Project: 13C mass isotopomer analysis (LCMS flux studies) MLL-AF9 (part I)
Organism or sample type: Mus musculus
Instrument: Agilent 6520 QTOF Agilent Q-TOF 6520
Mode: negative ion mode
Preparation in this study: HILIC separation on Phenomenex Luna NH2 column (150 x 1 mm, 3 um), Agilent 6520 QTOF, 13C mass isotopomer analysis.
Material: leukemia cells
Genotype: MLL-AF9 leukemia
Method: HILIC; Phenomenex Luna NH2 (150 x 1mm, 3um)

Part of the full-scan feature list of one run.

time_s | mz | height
1648 | 593.128 | 5.3e4
1656 | 479.103 | 6.4e3
1657 | 455.058 | 1.4e4
1657 | 619.433 | 8.6e3
1658 | 653.095 | 4.9e4
1660 | 645.449 | 1.3e4
1661 | 647.464 | 3.6e4
1662 | 433.136 | 7.5e3
1663 | 469.112 | 1.4e4
1665 | 667.147 | 1.8e4
1666 | 760.513 | 1.0e5
1667 | 649.470 | 6.7e3
1671 | 515.150 | 1.8e5
1671 | 479.173 | 3.3e4
1674 | 713.185 | 1.3e5
1674 | 465.129 | 1.7e4
1675 | 659.197 | 2.1e4
1675 | 887.564 | 6.9e3
1680 | 810.528 | 5.8e4
1680 | 725.446 | 6.9e3
1681 | 741.168 | 6.3e3
1682 | 836.543 | 1.1e4
1682 | 579.113 | 1.1e4
1682 | 727.113 | 1.0e4
1685 | 788.534 | 3.2e4
1686 | 737.177 | 6.1e3
1687 | 774.154 | 5.1e4
1687 | 577.123 | 2.7e4
1687 | 833.120 | 6.9e3
1688 | 786.529 | 2.6e5
1688 | 775.151 | 6.0e4
1689 | 575.116 | 3.8e4
1690 | 773.152 | 9.0e4
1694 | 787.204 | 1.6e4
1695 | 789.202 | 1.1e4
1698 | 589.169 | 4.0e4
1698 | 788.205 | 8.8e3
1698 | 553.192 | 7.7e3
1708 | 635.209 | 5.9e5
1708 | 599.231 | 7.3e4
1711 | 849.171 | 1.0e4
1714 | 847.171 | 1.3e4
1716 | 714.506 | 1.4e4
1718 | 369.240 | 2.1e4
1718 | 368.245 | 1.3e4
1718 | 848.173 | 8.5e3
1718 | 671.464 | 8.1e3
1719 | 674.484 | 1.2e4
1722 | 391.288 | 1.1e4
1722 | 675.489 | 8.0e3
1724 | 367.243 | 5.3e4
1725 | 812.543 | 2.8e4
1729 | 663.188 | 1.1e4
1731 | 695.175 | 1.5e5
1732 | 740.522 | 1.1e4
1735 | 907.262 | 1.9e4
1736 | 443.238 | 1.4e4
1738 | 711.225 | 1.3e4
1741 | 709.226 | 2.0e4
1743 | 393.276 | 1.4e4
1744 | 673.480 | 2.7e4
1746 | 853.274 | 9.1e3
1748 | 722.512 | 4.6e4
1748 | 465.132 | 7.7e3
1749 | 854.276 | 6.1e3
1755 | 837.549 | 3.6e4
1755 | 723.512 | 2.6e4
1755 | 969.228 | 1.5e4
1755 | 839.559 | 8.9e3
1756 | 465.121 | 7.1e3
1757 | 574.495 | 1.9e4
1759 | 838.555 | 2.4e4
1759 | 967.229 | 1.7e4
1759 | 970.229 | 8.1e3
1760 | 576.494 | 7.6e3
1763 | 617.417 | 7.7e3
1767 | 865.571 | 2.9e4
1769 | 863.566 | 2.0e5
1774 | 864.569 | 1.0e5
1775 | 465.138 | 6.3e3
1782 | 365.263 | 6.9e3
1783 | 389.307 | 1.9e4
1793 | 829.285 | 5.5e4
1794 | 890.585 | 1.4e4
1796 | 818.591 | 1.2e4
1797 | 793.307 | 7.4e3
1799 | 889.581 | 2.7e4
1802 | 749.530 | 6.7e3
1803 | 795.550 | 1.7e4
1806 | 748.527 | 1.3e4
1808 | 672.489 | 6.5e3
1818 | 789.548 | 3.9e4
1821 | 788.544 | 8.5e4
1821 | 794.547 | 3.4e4
1824 | 796.546 | 1.6e4
1824 | 465.143 | 6.0e3
1828 | 819.594 | 6.6e3
1838 | 889.252 | 8.2e3
1856 | 175.042 | 8.3e3
1856 | 745.557 | 6.2e3
1864 | 465.143 | 6.0e3
1871 | 699.511 | 2.4e4
1876 | 698.512 | 4.5e4
1880 | 700.518 | 8.7e3
1882 | 515.280 | 2.1e4
1884 | 724.523 | 1.6e4
1884 | 517.278 | 1.0e4
1887 | 516.281 | 8.3e3
1892 | 725.526 | 7.9e3
1894 | 744.554 | 1.2e4
1900 | 823.572 | 6.4e3
1902 | 820.566 | 2.9e4
1903 | 822.568 | 1.4e4
1909 | 821.573 | 1.5e4
1909 | 1025.361 | 8.2e3
1911 | 1023.362 | 9.5e3
1917 | 1024.364 | 7.6e3
1937 | 790.539 | 2.5e4
